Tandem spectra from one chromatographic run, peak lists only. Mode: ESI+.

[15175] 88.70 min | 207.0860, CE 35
|| m/z || intensidad ||
|| 68.9417 || 6 ||
|| 82.9308 || 4 ||
|| 88.9669 || 17 ||
|| 110.9022 || 8 ||
|| 129.0130 || 24 ||
|| 133.0471 || 48 ||
|| 145.0524 || 26 ||
|| 146.8518 || 22 ||
|| 149.0773 || 6 ||
|| 150.9581 || 100 ||
|| 165.1808 || 4 ||
|| 171.0498 || 3 ||
|| 174.9939 || 7 ||
|| 176.0585 || 47 ||
|| 177.0408 || 10 ||
|| 179.1105 || 13 ||
|| 189.0510 || 85 ||
|| 191.9650 || 8 ||

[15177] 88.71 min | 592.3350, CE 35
|| m/z || intensidad ||
|| 189.0938 || 3 ||
|| 190.9066 || 5 ||
|| 233.0103 || 2 ||
|| 234.9941 || 6 ||
|| 278.8305 || 4 ||
|| 297.2433 || 4 ||
|| 323.0754 || 2 ||
|| 402.3627 || 2 ||
|| 484.4728 || 8 ||
|| 485.1534 || 100 ||
|| 556.4340 || 3 ||
|| 574.1214 || 4 ||
|| 574.8162 || 3 ||

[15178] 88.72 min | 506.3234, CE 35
|| m/z || intensidad ||
|| 349.3109 || 3 ||
|| 365.3789 || 100 ||
|| 445.0448 || 5 ||
|| 447.2620 || 2 ||
|| 488.2156 || 82 ||
|| 489.0386 || 3 ||

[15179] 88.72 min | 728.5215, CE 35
|| m/z || intensidad ||
|| 252.9117 || 26 ||
|| 528.0732 || 16 ||
|| 531.0931 || 15 ||
|| 532.3148 || 15 ||
|| 554.9183 || 29 ||
|| 584.3823 || 16 ||
|| 599.3425 || 68 ||
|| 608.6874 || 16 ||
|| 653.0722 || 23 ||
|| 657.3808 || 20 ||
|| 669.6757 || 21 ||
|| 675.1255 || 42 ||
|| 684.4697 || 23 ||
|| 687.8090 || 15 ||
|| 696.4265 || 39 ||
|| 709.8875 || 31 ||
|| 710.9161 || 100 ||
|| 711.6130 || 54 ||

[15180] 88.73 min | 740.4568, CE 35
|| m/z || intensidad ||
|| 256.2963 || 38 ||
|| 406.8641 || 24 ||
|| 425.7805 || 25 ||
|| 495.3994 || 23 ||
|| 574.4835 || 32 ||
|| 578.4722 || 32 ||
|| 596.4266 || 27 ||
|| 608.1063 || 39 ||
|| 621.3787 || 22 ||
|| 647.9761 || 38 ||
|| 666.4249 || 31 ||
|| 681.6370 || 31 ||
|| 692.7217 || 27 ||
|| 696.4700 || 44 ||
|| 705.0242 || 24 ||
|| 709.1494 || 30 ||
|| 722.5735 || 100 ||
|| 723.4452 || 24 ||

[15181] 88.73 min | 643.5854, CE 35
|| m/z || intensidad ||
|| 281.1775 || 22 ||
|| 294.2434 || 22 ||
|| 325.2603 || 31 ||
|| 326.8885 || 17 ||
|| 339.2373 || 17 ||
|| 428.2240 || 20 ||
|| 432.1444 || 16 ||
|| 435.4470 || 25 ||
|| 469.1757 || 14 ||
|| 473.1547 || 15 ||
|| 499.4300 || 14 ||
|| 546.4709 || 22 ||
|| 548.0459 || 28 ||
|| 583.0752 || 27 ||
|| 585.3322 || 35 ||
|| 610.9797 || 23 ||
|| 625.2552 || 100 ||
|| 626.0960 || 26 ||

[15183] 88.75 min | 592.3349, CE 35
|| m/z || intensidad ||
|| 189.0078 || 2 ||
|| 191.0816 || 4 ||
|| 233.1471 || 4 ||
|| 235.0307 || 3 ||
|| 262.9939 || 2 ||
|| 278.8717 || 4 ||
|| 297.2296 || 2 ||
|| 365.1642 || 2 ||
|| 468.6914 || 2 ||
|| 485.0155 || 100 ||
|| 556.8718 || 2 ||
|| 574.4891 || 10 ||

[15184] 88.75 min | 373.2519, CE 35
|| m/z || intensidad ||
|| 196.8897 || 11 ||
|| 213.0954 || 17 ||
|| 225.1368 || 18 ||
|| 233.2946 || 13 ||
|| 237.0577 || 12 ||
|| 263.3058 || 24 ||
|| 273.1505 || 11 ||
|| 283.2146 || 22 ||
|| 299.2504 || 16 ||
|| 313.2341 || 24 ||
|| 317.0529 || 14 ||
|| 329.2794 || 22 ||
|| 331.2871 || 13 ||
|| 337.0356 || 13 ||
|| 345.3177 || 49 ||
|| 354.3074 || 24 ||
|| 355.3807 || 100 ||
|| 356.2052 || 15 ||

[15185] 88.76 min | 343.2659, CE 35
|| m/z || intensidad ||
|| 108.9342 || 2 ||
|| 122.9932 || 4 ||
|| 175.0500 || 2 ||
|| 213.0656 || 2 ||
|| 296.8433 || 2 ||
|| 301.1558 || 4 ||
|| 307.2966 || 6 ||
|| 325.2284 || 100 ||
|| 325.9799 || 2 ||

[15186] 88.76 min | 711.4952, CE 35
|| m/z || intensidad ||
|| 405.2271 || 2 ||
|| 570.4665 || 4 ||
|| 581.4786 || 2 ||
|| 599.5569 || 100 ||
|| 607.5427 || 3 ||
|| 693.4949 || 5 ||

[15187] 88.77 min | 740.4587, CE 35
|| m/z || intensidad ||
|| 271.3091 || 22 ||
|| 309.8860 || 24 ||
|| 358.1081 || 31 ||
|| 423.4827 || 23 ||
|| 427.0280 || 20 ||
|| 453.3092 || 21 ||
|| 496.4178 || 31 ||
|| 512.0541 || 19 ||
|| 529.3063 || 50 ||
|| 578.5273 || 29 ||
|| 680.6368 || 23 ||
|| 681.6195 || 48 ||
|| 683.6481 || 21 ||
|| 687.5959 || 43 ||
|| 694.2290 || 22 ||
|| 704.2711 || 59 ||
|| 705.1127 || 22 ||
|| 722.4177 || 100 ||

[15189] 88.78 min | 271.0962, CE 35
|| m/z || intensidad ||
|| 153.0466 || 3 ||
|| 203.0730 || 100 ||
|| 253.0917 || 2 ||

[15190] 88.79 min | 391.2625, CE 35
|| m/z || intensidad ||
|| 148.9203 || 99 ||
|| 166.9472 || 24 ||
|| 211.1347 || 12 ||
|| 235.2493 || 14 ||
|| 247.0771 || 12 ||
|| 263.2745 || 17 ||
|| 265.1613 || 11 ||
|| 275.1246 || 12 ||
|| 278.9127 || 34 ||
|| 289.1859 || 17 ||
|| 291.2720 || 13 ||
|| 308.2287 || 12 ||
|| 317.3348 || 11 ||
|| 331.2905 || 16 ||
|| 333.2785 || 11 ||
|| 335.2495 || 30 ||
|| 363.3274 || 18 ||
|| 373.3213 || 100 ||

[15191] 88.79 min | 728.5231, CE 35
|| m/z || intensidad ||
|| 307.3269 || 18 ||
|| 309.3311 || 25 ||
|| 420.9011 || 20 ||
|| 452.2892 || 17 ||
|| 468.2359 || 18 ||
|| 563.3367 || 20 ||
|| 566.2656 || 32 ||
|| 599.4000 || 100 ||
|| 632.1720 || 27 ||
|| 639.3555 || 17 ||
|| 640.2851 || 16 ||
|| 661.6754 || 40 ||
|| 671.5865 || 35 ||
|| 673.9163 || 24 ||
|| 693.0820 || 17 ||
|| 697.5538 || 21 ||
|| 710.6072 || 49 ||
|| 711.3167 || 43 ||

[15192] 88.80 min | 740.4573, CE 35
|| m/z || intensidad ||
|| 219.2683 || 27 ||
|| 249.3024 || 38 ||
|| 266.0961 || 34 ||
|| 419.2762 || 28 ||
|| 477.8452 || 29 ||
|| 552.4494 || 24 ||
|| 555.1880 || 31 ||
|| 568.1495 || 59 ||
|| 640.6774 || 26 ||
|| 642.9131 || 56 ||
|| 653.8506 || 28 ||
|| 658.0624 || 61 ||
|| 666.2587 || 29 ||
|| 681.2890 || 34 ||
|| 698.4853 || 35 ||
|| 705.0222 || 36 ||
|| 708.0175 || 31 ||
|| 722.2314 || 100 ||

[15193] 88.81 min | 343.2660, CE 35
|| m/z || intensidad ||
|| 109.0366 || 3 ||
|| 123.1671 || 3 ||
|| 229.2776 || 2 ||
|| 247.2735 || 3 ||
|| 269.1585 || 4 ||
|| 296.9023 || 2 ||
|| 301.2150 || 4 ||
|| 307.1888 || 6 ||
|| 315.3211 || 2 ||
|| 325.2213 || 100 ||

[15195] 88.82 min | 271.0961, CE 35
|| m/z || intensidad ||
|| 152.9940 || 2 ||
|| 202.9705 || 100 ||

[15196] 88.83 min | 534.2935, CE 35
|| m/z || intensidad ||
|| 165.0852 || 11 ||
|| 177.0523 || 10 ||
|| 191.0650 || 6 ||
|| 208.9360 || 27 ||
|| 220.9637 || 11 ||
|| 237.0789 || 45 ||
|| 252.7196 || 11 ||
|| 264.9843 || 14 ||
|| 280.9621 || 20 ||
|| 296.7288 || 8 ||
|| 308.8882 || 8 ||
|| 325.0995 || 7 ||
|| 368.9883 || 6 ||
|| 409.1199 || 7 ||
|| 424.7347 || 10 ||
|| 426.8636 || 100 ||
|| 502.3229 || 7 ||
|| 516.4104 || 27 ||

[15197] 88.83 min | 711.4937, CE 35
|| m/z || intensidad ||
|| 599.5281 || 100 ||
|| 623.2155 || 2 ||
|| 649.6023 || 3 ||
|| 651.5595 || 3 ||
|| 693.5147 || 8 ||

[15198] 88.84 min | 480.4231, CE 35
|| m/z || intensidad ||
|| 240.2146 || 7 ||
|| 245.1365 || 8 ||
|| 297.1782 || 9 ||
|| 319.2999 || 14 ||
|| 375.1168 || 6 ||
|| 390.3546 || 16 ||
|| 392.4246 || 8 ||
|| 403.1560 || 15 ||
|| 410.8827 || 9 ||
|| 422.0523 || 12 ||
|| 427.0976 || 11 ||
|| 434.3657 || 8 ||
|| 436.4749 || 7 ||
|| 444.3715 || 12 ||
|| 452.5256 || 7 ||
|| 462.2997 || 100 ||
|| 463.3128 || 20 ||
|| 470.8163 || 19 ||

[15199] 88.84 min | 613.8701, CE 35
|| m/z || intensidad ||
|| 199.0699 || 30 ||
|| 209.0814 || 29 ||
|| 251.2081 || 43 ||
|| 309.2932 || 42 ||
|| 339.1507 || 31 ||
|| 340.1834 || 26 ||
|| 381.2678 || 51 ||
|| 396.9269 || 27 ||
|| 441.2936 || 26 ||
|| 465.3115 || 41 ||
|| 480.2546 || 37 ||
|| 501.3862 || 28 ||
|| 511.1883 || 30 ||
|| 539.1312 || 39 ||
|| 577.4670 || 36 ||
|| 581.5198 || 35 ||
|| 595.3207 || 100 ||
|| 596.1736 || 29 ||

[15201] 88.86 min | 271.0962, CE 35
|| m/z || intensidad ||
|| 153.0014 || 3 ||
|| 202.9643 || 100 ||
|| 253.1679 || 2 ||

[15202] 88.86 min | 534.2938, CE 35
|| m/z || intensidad ||
|| 165.0361 || 18 ||
|| 177.0951 || 9 ||
|| 190.9988 || 8 ||
|| 206.9542 || 20 ||
|| 209.0294 || 32 ||
|| 220.8834 || 19 ||
|| 237.1030 || 56 ||
|| 252.8015 || 12 ||
|| 280.9162 || 23 ||
|| 296.8037 || 11 ||
|| 308.9498 || 14 ||
|| 324.9243 || 18 ||
|| 368.9523 || 8 ||
|| 404.3488 || 8 ||
|| 425.2936 || 20 ||
|| 426.8527 || 100 ||
|| 487.3304 || 8 ||
|| 516.5136 || 20 ||

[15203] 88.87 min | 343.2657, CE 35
|| m/z || intensidad ||
|| 109.0768 || 2 ||
|| 123.0205 || 2 ||
|| 175.0426 || 3 ||
|| 247.1082 || 5 ||
|| 255.1565 || 2 ||
|| 283.2271 || 3 ||
|| 301.2000 || 3 ||
|| 307.3829 || 7 ||
|| 325.2930 || 100 ||
|| 326.2968 || 5 ||

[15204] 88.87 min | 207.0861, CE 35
|| m/z || intensidad ||
|| 69.0381 || 9 ||
|| 82.9514 || 6 ||
|| 88.9719 || 23 ||
|| 111.0134 || 9 ||
|| 128.8928 || 29 ||
|| 132.9187 || 42 ||
|| 145.0390 || 34 ||
|| 146.9468 || 22 ||
|| 149.0254 || 5 ||
|| 150.9721 || 100 ||
|| 162.9783 || 7 ||
|| 165.0968 || 7 ||
|| 175.0797 || 11 ||
|| 176.0464 || 54 ||
|| 177.1091 || 16 ||
|| 179.0574 || 11 ||
|| 189.0101 || 99 ||
|| 192.1136 || 13 ||

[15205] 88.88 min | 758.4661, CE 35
|| m/z || intensidad ||
|| 281.1431 || 20 ||
|| 307.2325 || 13 ||
|| 323.1427 || 9 ||
|| 356.2563 || 6 ||
|| 364.1974 || 13 ||
|| 378.2215 || 8 ||
|| 421.2216 || 8 ||
|| 461.3164 || 100 ||
|| 511.3906 || 13 ||
|| 529.2850 || 38 ||
|| 547.2962 || 27 ||
|| 552.5302 || 14 ||
|| 597.9785 || 7 ||
|| 605.2888 || 6 ||
|| 629.4225 || 9 ||
|| 638.6456 || 7 ||
|| 700.2292 || 6 ||
|| 740.3078 || 17 ||

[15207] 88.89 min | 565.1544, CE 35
|| m/z || intensidad ||
|| 271.0428 || 100 ||
|| 403.1326 || 4 ||
|| 433.0868 || 47 ||
|| 546.5867 || 3 ||
|| 547.4344 || 2 ||

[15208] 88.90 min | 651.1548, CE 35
|| m/z || intensidad ||
|| 271.1158 || 93 ||
|| 272.0893 || 100 ||
|| 314.2554 || 2 ||
|| 385.3679 || 2 ||
|| 403.2715 || 3 ||
|| 433.0378 || 4 ||
|| 434.2100 || 9 ||
|| 476.0834 || 5 ||
|| 518.3940 || 3 ||
|| 519.1755 || 23 ||
|| 520.1926 || 94 ||
|| 566.1205 || 9 ||
|| 572.9694 || 2 ||
|| 591.4814 || 5 ||
|| 608.3516 || 3 ||
|| 615.3869 || 4 ||
|| 633.4136 || 10 ||
|| 634.3410 || 5 ||

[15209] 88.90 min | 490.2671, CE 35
|| m/z || intensidad ||
|| 190.8964 || 13 ||
|| 237.0882 || 16 ||
|| 252.2101 || 7 ||
|| 253.0396 || 9 ||
|| 365.2689 || 9 ||
|| 381.2791 || 18 ||
|| 382.9426 || 100 ||
|| 388.2331 || 8 ||
|| 429.2875 || 15 ||
|| 436.0037 || 7 ||
|| 447.4266 || 12 ||
|| 454.0055 || 6 ||
|| 454.9541 || 25 ||
|| 462.5263 || 6 ||
|| 471.3369 || 15 ||
|| 472.4699 || 91 ||
|| 473.2206 || 13 ||
|| 475.1776 || 7 ||

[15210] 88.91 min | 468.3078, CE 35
|| m/z || intensidad ||
|| 219.0065 || 2 ||
|| 327.2491 || 78 ||
|| 333.2719 || 2 ||
|| 338.1773 || 3 ||
|| 348.3463 || 2 ||
|| 354.2271 || 3 ||
|| 367.3120 || 2 ||
|| 379.7168 || 8 ||
|| 384.4307 || 2 ||
|| 394.4725 || 2 ||
|| 407.1207 || 14 ||
|| 408.4530 || 6 ||
|| 410.3643 || 2 ||
|| 422.0953 || 4 ||
|| 431.9757 || 4 ||
|| 448.1300 || 5 ||
|| 449.4770 || 18 ||
|| 450.2055 || 100 ||

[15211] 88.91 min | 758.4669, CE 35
|| m/z || intensidad ||
|| 227.1068 || 13 ||
|| 229.1124 || 11 ||
|| 281.1002 || 10 ||
|| 333.3085 || 10 ||
|| 437.7322 || 12 ||
|| 443.2812 || 15 ||
|| 461.2571 || 100 ||
|| 468.5335 || 17 ||
|| 479.1770 || 11 ||
|| 482.4404 || 9 ||
|| 509.1296 || 8 ||
|| 511.4133 || 15 ||
|| 529.4545 || 22 ||
|| 547.3949 || 12 ||
|| 587.0276 || 8 ||
|| 605.2657 || 18 ||
|| 626.6871 || 10 ||
|| 740.2525 || 24 ||

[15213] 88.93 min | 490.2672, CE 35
|| m/z || intensidad ||
|| 164.9157 || 19 ||
|| 209.0141 || 11 ||
|| 237.0757 || 29 ||
|| 253.0825 || 7 ||
|| 309.1033 || 12 ||
|| 340.8326 || 10 ||
|| 365.1108 || 7 ||
|| 368.8912 || 7 ||
|| 381.0500 || 7 ||
|| 382.3169 || 42 ||
|| 383.0179 || 100 ||
|| 412.7196 || 6 ||
|| 454.2509 || 13 ||
|| 455.0006 || 30 ||
|| 462.3412 || 6 ||
|| 472.4386 || 56 ||
|| 473.3095 || 24 ||
|| 475.8199 || 8 ||

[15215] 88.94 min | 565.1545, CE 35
|| m/z || intensidad ||
|| 271.1207 || 100 ||
|| 403.0482 || 5 ||
|| 432.9944 || 38 ||
|| 546.5679 || 2 ||

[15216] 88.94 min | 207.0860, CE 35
|| m/z || intensidad ||
|| 68.8993 || 5 ||
|| 88.9435 || 14 ||
|| 110.8953 || 8 ||
|| 123.0084 || 4 ||
|| 129.0016 || 21 ||
|| 133.0672 || 37 ||
|| 145.1131 || 25 ||
|| 146.9490 || 20 ||
|| 149.0134 || 6 ||
|| 151.0363 || 90 ||
|| 163.1058 || 4 ||
|| 165.9782 || 7 ||
|| 174.9651 || 5 ||
|| 176.0723 || 37 ||
|| 177.0217 || 15 ||
|| 179.0637 || 9 ||
|| 189.0496 || 100 ||
|| 191.9887 || 5 ||

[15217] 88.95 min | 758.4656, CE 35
|| m/z || intensidad ||
|| 262.9053 || 8 ||
|| 266.0485 || 8 ||
|| 369.2599 || 6 ||
|| 383.1115 || 12 ||
|| 395.2985 || 7 ||
|| 409.3712 || 8 ||
|| 429.6882 || 11 ||
|| 443.3148 || 11 ||
|| 461.3486 || 100 ||
|| 479.4384 || 17 ||
|| 511.3049 || 14 ||
|| 529.3510 || 25 ||
|| 547.3765 || 7 ||
|| 556.0089 || 10 ||
|| 598.4700 || 7 ||
|| 627.4128 || 10 ||
|| 698.5168 || 6 ||
|| 740.2772 || 21 ||

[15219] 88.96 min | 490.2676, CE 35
|| m/z || intensidad ||
|| 164.9757 || 13 ||
|| 220.7753 || 8 ||
|| 237.2325 || 7 ||
|| 252.8528 || 14 ||
|| 280.9824 || 5 ||
|| 296.9686 || 8 ||
|| 317.3232 || 6 ||
|| 340.8314 || 8 ||
|| 368.7914 || 6 ||
|| 380.9859 || 8 ||
|| 382.9492 || 100 ||
|| 412.6894 || 5 ||
|| 447.3090 || 4 ||
|| 454.2910 || 6 ||
|| 454.9428 || 26 ||
|| 471.6745 || 7 ||
|| 472.4768 || 19 ||
|| 473.1851 || 36 ||

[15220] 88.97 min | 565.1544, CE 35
|| m/z || intensidad ||
|| 271.0318 || 100 ||
|| 403.1621 || 4 ||
|| 433.0366 || 41 ||

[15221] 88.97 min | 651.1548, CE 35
|| m/z || intensidad ||
|| 271.0829 || 94 ||
|| 272.0751 || 100 ||
|| 432.9284 || 2 ||
|| 434.0610 || 4 ||
|| 475.1336 || 2 ||
|| 476.1987 || 5 ||
|| 502.2986 || 2 ||
|| 519.1095 || 26 ||
|| 520.1172 || 82 ||
|| 565.5008 || 2 ||
|| 566.2124 || 9 ||
|| 592.3383 || 3 ||
|| 615.4307 || 2 ||
|| 633.6431 || 7 ||
|| 634.3436 || 3 ||

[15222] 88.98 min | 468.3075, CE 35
|| m/z || intensidad ||
|| 161.9909 || 5 ||
|| 228.2834 || 3 ||
|| 296.2899 || 3 ||
|| 322.3381 || 2 ||
|| 327.2594 || 97 ||
|| 342.7505 || 5 ||
|| 346.3907 || 2 ||
|| 396.1696 || 2 ||
|| 405.0546 || 3 ||
|| 407.9412 || 3 ||
|| 409.2977 || 4 ||
|| 410.4049 || 8 ||
|| 431.4671 || 5 ||
|| 433.1910 || 4 ||
|| 434.1691 || 2 ||
|| 448.4397 || 4 ||
|| 450.1258 || 100 ||
|| 451.0484 || 2 ||

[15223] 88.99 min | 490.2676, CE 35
|| m/z || intensidad ||
|| 238.0864 || 11 ||
|| 297.0754 || 16 ||
|| 341.0827 || 7 ||
|| 341.9264 || 7 ||
|| 369.1909 || 6 ||
|| 382.0820 || 15 ||
|| 383.0506 || 22 ||
|| 384.0539 || 90 ||
|| 403.3032 || 11 ||
|| 413.6537 || 8 ||
|| 417.2018 || 10 ||
|| 433.2760 || 22 ||
|| 447.3068 || 11 ||
|| 455.1848 || 8 ||
|| 455.8767 || 7 ||
|| 472.2856 || 15 ||
|| 473.4148 || 100 ||
|| 474.2305 || 9 ||

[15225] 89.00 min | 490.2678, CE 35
|| m/z || intensidad ||
|| 190.9257 || 7 ||
|| 237.8769 || 20 ||
|| 253.0828 || 13 ||
|| 253.9519 || 8 ||
|| 297.1343 || 30 ||
|| 325.8508 || 8 ||
|| 341.0174 || 15 ||
|| 342.1066 || 7 ||
|| 382.2013 || 26 ||
|| 383.0461 || 36 ||
|| 383.9544 || 100 ||
|| 389.3507 || 8 ||
|| 403.3313 || 20 ||
|| 431.3640 || 18 ||
|| 455.0747 || 9 ||
|| 455.8676 || 17 ||
|| 473.2726 || 55 ||
|| 474.0461 || 8 ||

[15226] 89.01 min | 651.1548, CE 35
|| m/z || intensidad ||
|| 271.0815 || 90 ||
|| 272.1525 || 94 ||
|| 433.1881 || 8 ||
|| 434.1663 || 5 ||
|| 476.1402 || 3 ||
|| 502.1310 || 4 ||
|| 519.0584 || 21 ||
|| 520.1406 || 100 ||
|| 564.0046 || 2 ||
|| 566.1521 || 13 ||
|| 591.2234 || 4 ||
|| 616.4370 || 4 ||
|| 633.3786 || 11 ||
|| 634.3820 || 5 ||

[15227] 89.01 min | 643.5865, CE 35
|| m/z || intensidad ||
|| 255.2595 || 15 ||
|| 325.1298 || 19 ||
|| 357.0656 || 23 ||
|| 410.2089 || 19 ||
|| 445.1716 || 33 ||
|| 455.0229 || 30 ||
|| 481.5449 || 18 ||
|| 497.3591 || 15 ||
|| 557.9715 || 16 ||
|| 558.6285 || 18 ||
|| 569.2881 || 18 ||
|| 583.3661 || 22 ||
|| 585.5284 || 22 ||
|| 597.2017 || 16 ||
|| 598.3151 || 52 ||
|| 611.0817 || 25 ||
|| 625.3942 || 100 ||
|| 626.1125 || 16 ||

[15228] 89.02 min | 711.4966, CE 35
|| m/z || intensidad ||
|| 250.8974 || 2 ||
|| 332.1128 || 3 ||
|| 483.2521 || 3 ||
|| 495.3220 || 4 ||
|| 525.3444 || 2 ||
|| 563.5425 || 5 ||
|| 570.5361 || 3 ||
|| 579.2427 || 4 ||
|| 581.5776 || 6 ||
|| 597.4437 || 2 ||
|| 598.9395 || 5 ||
|| 599.5529 || 100 ||
|| 621.3532 || 2 ||
|| 645.5572 || 3 ||
|| 647.3293 || 2 ||
|| 650.9482 || 2 ||
|| 693.0026 || 10 ||
|| 693.6824 || 3 ||

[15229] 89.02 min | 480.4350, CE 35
|| m/z || intensidad ||
|| 264.2685 || 41 ||
|| 267.1306 || 32 ||
|| 277.2999 || 49 ||
|| 282.2532 || 54 ||
|| 296.8501 || 48 ||
|| 301.7211 || 53 ||
|| 315.2949 || 66 ||
|| 325.3342 || 40 ||
|| 364.2820 || 52 ||
|| 376.4008 || 34 ||
|| 393.3780 || 50 ||
|| 421.0631 || 82 ||
|| 423.4441 || 71 ||
|| 435.9896 || 58 ||
|| 451.2856 || 33 ||
|| 461.7924 || 72 ||
|| 462.4357 || 100 ||
|| 463.8891 || 87 ||

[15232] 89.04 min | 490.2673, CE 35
|| m/z || intensidad ||
|| 164.9505 || 16 ||
|| 238.0346 || 24 ||
|| 253.8316 || 10 ||
|| 297.2564 || 26 ||
|| 324.9681 || 9 ||
|| 325.9620 || 10 ||
|| 327.1455 || 9 ||
|| 341.0155 || 11 ||
|| 381.9818 || 40 ||
|| 383.2177 || 100 ||
|| 384.0461 || 98 ||
|| 403.4343 || 10 ||
|| 429.2987 || 9 ||
|| 431.2799 || 11 ||
|| 433.3762 || 39 ||
|| 455.9474 || 54 ||
|| 473.4077 || 73 ||
|| 474.1555 || 11 ||

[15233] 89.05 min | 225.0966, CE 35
|| m/z || intensidad ||
|| 104.9861 || 9 ||
|| 126.9021 || 7 ||
|| 141.1691 || 9 ||
|| 146.9908 || 8 ||
|| 153.0188 || 8 ||
|| 155.1362 || 16 ||
|| 162.9247 || 7 ||
|| 165.1079 || 9 ||
|| 169.1390 || 12 ||
|| 179.0219 || 13 ||
|| 182.9065 || 38 ||
|| 183.8641 || 75 ||
|| 189.1609 || 18 ||
|| 197.1788 || 11 ||
|| 201.8053 || 7 ||
|| 207.1024 || 100 ||
|| 208.1526 || 16 ||
|| 209.1101 || 7 ||

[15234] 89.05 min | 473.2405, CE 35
|| m/z || intensidad ||
|| 185.1978 || 24 ||
|| 201.0387 || 48 ||
|| 203.1572 || 21 ||
|| 213.0101 || 36 ||
|| 213.9666 || 21 ||
|| 267.2044 || 27 ||
|| 283.1848 || 22 ||
|| 289.1105 || 22 ||
|| 293.3234 || 25 ||
|| 322.8884 || 25 ||
|| 371.4081 || 30 ||
|| 385.0284 || 75 ||
|| 413.0715 || 59 ||
|| 415.2281 || 48 ||
|| 427.2497 || 28 ||
|| 432.1475 || 35 ||
|| 455.3904 || 100 ||
|| 463.9323 || 22 ||

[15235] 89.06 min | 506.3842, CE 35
|| m/z || intensidad ||
|| 155.9734 || 10 ||
|| 207.0806 || 11 ||
|| 292.2171 || 9 ||
|| 302.2240 || 27 ||
|| 339.1068 || 11 ||
|| 351.1697 || 15 ||
|| 358.3389 || 17 ||
|| 365.2623 || 14 ||
|| 383.3899 || 9 ||
|| 391.2642 || 11 ||
|| 418.8233 || 13 ||
|| 428.3618 || 11 ||
|| 445.0551 || 9 ||
|| 464.7272 || 10 ||
|| 471.3139 || 32 ||
|| 488.4581 || 100 ||
|| 489.2454 || 46 ||
|| 496.0564 || 13 ||

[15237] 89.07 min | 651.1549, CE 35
|| m/z || intensidad ||
|| 271.0893 || 100 ||
|| 403.1086 || 3 ||
|| 432.9958 || 4 ||
|| 474.9894 || 4 ||
|| 501.1129 || 3 ||
|| 519.1758 || 62 ||
|| 565.1451 || 5 ||

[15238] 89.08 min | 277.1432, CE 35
|| m/z || intensidad ||
|| 82.9640 || 24 ||
|| 109.1200 || 6 ||
|| 121.0990 || 6 ||
|| 124.0209 || 5 ||
|| 136.0602 || 9 ||
|| 136.8971 || 5 ||
|| 149.1347 || 12 ||
|| 150.9195 || 7 ||
|| 204.8849 || 6 ||
|| 207.0146 || 13 ||
|| 221.0631 || 7 ||
|| 231.2166 || 9 ||
|| 235.2167 || 100 ||
|| 248.3088 || 11 ||
|| 249.1042 || 14 ||
|| 258.2703 || 11 ||
|| 259.1313 || 58 ||
|| 260.1541 || 10 ||

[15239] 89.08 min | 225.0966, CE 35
|| m/z || intensidad ||
|| 100.0998 || 5 ||
|| 105.0734 || 8 ||
|| 141.0259 || 6 ||
|| 155.1422 || 17 ||
|| 165.1857 || 14 ||
|| 166.8918 || 5 ||
|| 168.9928 || 21 ||
|| 179.0547 || 11 ||
|| 181.0254 || 4 ||
|| 183.1643 || 25 ||
|| 183.9823 || 65 ||
|| 189.0544 || 21 ||
|| 194.9238 || 5 ||
|| 197.1871 || 8 ||
|| 201.8880 || 4 ||
|| 206.9546 || 100 ||
|| 208.0920 || 9 ||
|| 209.0275 || 16 ||

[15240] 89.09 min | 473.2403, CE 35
|| m/z || intensidad ||
|| 197.1405 || 16 ||
|| 213.1617 || 26 ||
|| 218.1351 || 17 ||
|| 243.0972 || 16 ||
|| 245.1415 || 24 ||
|| 267.0855 || 13 ||
|| 269.2410 || 21 ||
|| 313.0833 || 14 ||
|| 327.1873 || 23 ||
|| 341.1797 || 28 ||
|| 345.0393 || 15 ||
|| 346.3605 || 14 ||
|| 385.2501 || 39 ||
|| 399.2894 || 21 ||
|| 413.1180 || 28 ||
|| 417.3459 || 16 ||
|| 426.5001 || 15 ||
|| 455.4942 || 100 ||

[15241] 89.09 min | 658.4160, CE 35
|| m/z || intensidad ||
|| 227.0781 || 4 ||
|| 229.1755 || 15 ||
|| 307.1210 || 7 ||
|| 377.0758 || 3 ||
|| 397.2742 || 3 ||
|| 407.2391 || 4 ||
|| 421.1083 || 3 ||
|| 443.3417 || 9 ||
|| 459.4750 || 3 ||
|| 461.3848 || 100 ||
|| 479.3179 || 12 ||
|| 517.5088 || 38 ||
|| 587.5312 || 5 ||
|| 605.4503 || 40 ||
|| 623.3893 || 18 ||
|| 626.2132 || 3 ||
|| 627.2260 || 3 ||
|| 640.3463 || 39 ||

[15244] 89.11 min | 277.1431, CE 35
|| m/z || intensidad ||
|| 82.9307 || 100 ||
|| 136.0683 || 6 ||
|| 149.1456 || 16 ||
|| 151.1384 || 6 ||
|| 174.8517 || 6 ||
|| 189.1518 || 6 ||
|| 201.1583 || 7 ||
|| 217.2587 || 9 ||
|| 219.0900 || 9 ||
|| 231.0707 || 5 ||
|| 232.2177 || 8 ||
|| 233.2794 || 5 ||
|| 235.0951 || 95 ||
|| 236.1732 || 7 ||
|| 245.2880 || 16 ||
|| 249.3096 || 5 ||
|| 259.2381 || 62 ||
|| 265.0244 || 5 ||

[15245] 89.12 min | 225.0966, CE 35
|| m/z || intensidad ||
|| 104.9921 || 11 ||
|| 123.0706 || 6 ||
|| 132.9458 || 7 ||
|| 141.0542 || 9 ||
|| 155.0276 || 7 ||
|| 165.0277 || 11 ||
|| 167.0066 || 6 ||
|| 169.0510 || 19 ||
|| 179.0224 || 10 ||
|| 183.0556 || 43 ||
|| 183.9722 || 63 ||
|| 189.1159 || 19 ||
|| 194.9970 || 7 ||
|| 197.1188 || 17 ||
|| 207.0174 || 100 ||
|| 208.1985 || 8 ||
|| 209.0872 || 11 ||
|| 210.1742 || 8 ||

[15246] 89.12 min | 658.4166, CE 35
|| m/z || intensidad ||
|| 227.1217 || 2 ||
|| 229.1749 || 9 ||
|| 307.0946 || 9 ||
|| 443.3862 || 13 ||
|| 461.3621 || 100 ||
|| 479.3964 || 15 ||
|| 517.3776 || 19 ||
|| 531.7399 || 2 ||
|| 605.3633 || 34 ||
|| 622.6006 || 3 ||
|| 623.4127 || 10 ||
|| 640.4168 || 17 ||
|| 641.1437 || 4 ||

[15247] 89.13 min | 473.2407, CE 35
|| m/z || intensidad ||
|| 175.1364 || 40 ||
|| 199.0191 || 20 ||
|| 209.0815 || 39 ||
|| 229.1798 || 30 ||
|| 249.1786 || 30 ||
|| 259.2313 || 25 ||
|| 267.2863 || 27 ||
|| 279.2946 || 20 ||
|| 281.0896 || 24 ||
|| 311.2209 || 38 ||
|| 315.2778 || 24 ||
|| 341.2060 || 45 ||
|| 375.4196 || 30 ||
|| 404.3110 || 26 ||
|| 429.3634 || 48 ||
|| 440.8858 || 28 ||
|| 455.1900 || 100 ||
|| 456.2280 || 25 ||

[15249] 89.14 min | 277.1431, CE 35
|| m/z || intensidad ||
|| 82.9689 || 100 ||
|| 119.1380 || 13 ||
|| 121.9031 || 8 ||
|| 137.0530 || 7 ||
|| 149.9958 || 6 ||
|| 175.0530 || 5 ||
|| 179.0494 || 5 ||
|| 189.1905 || 6 ||
|| 195.0718 || 17 ||
|| 223.2211 || 7 ||
|| 231.0110 || 14 ||
|| 235.2542 || 82 ||
|| 240.9750 || 8 ||
|| 244.9777 || 11 ||
|| 248.2584 || 27 ||
|| 249.2380 || 10 ||
|| 258.9861 || 85 ||
|| 259.8899 || 7 ||

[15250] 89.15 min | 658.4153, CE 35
|| m/z || intensidad ||
|| 215.2329 || 2 ||
|| 227.2203 || 3 ||
|| 229.1483 || 11 ||
|| 307.1568 || 9 ||
|| 369.3290 || 5 ||
|| 415.2220 || 2 ||
|| 443.4173 || 18 ||
|| 459.3819 || 3 ||
|| 461.4062 || 100 ||
|| 470.3990 || 2 ||
|| 479.3559 || 15 ||
|| 517.3629 || 12 ||
|| 526.0292 || 4 ||
|| 561.5659 || 2 ||
|| 580.4371 || 2 ||
|| 605.4726 || 49 ||
|| 623.1245 || 9 ||
|| 640.5706 || 15 ||

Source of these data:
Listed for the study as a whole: Petroselinum crispum, blank sample
Instrument: LTQ-FT (Thermo Fisher Scientific)
Run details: tissue: shoot; cultivar: Paramount; organism: Petroselinum crispum
Data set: LC-MS analysis of parsley
Accession: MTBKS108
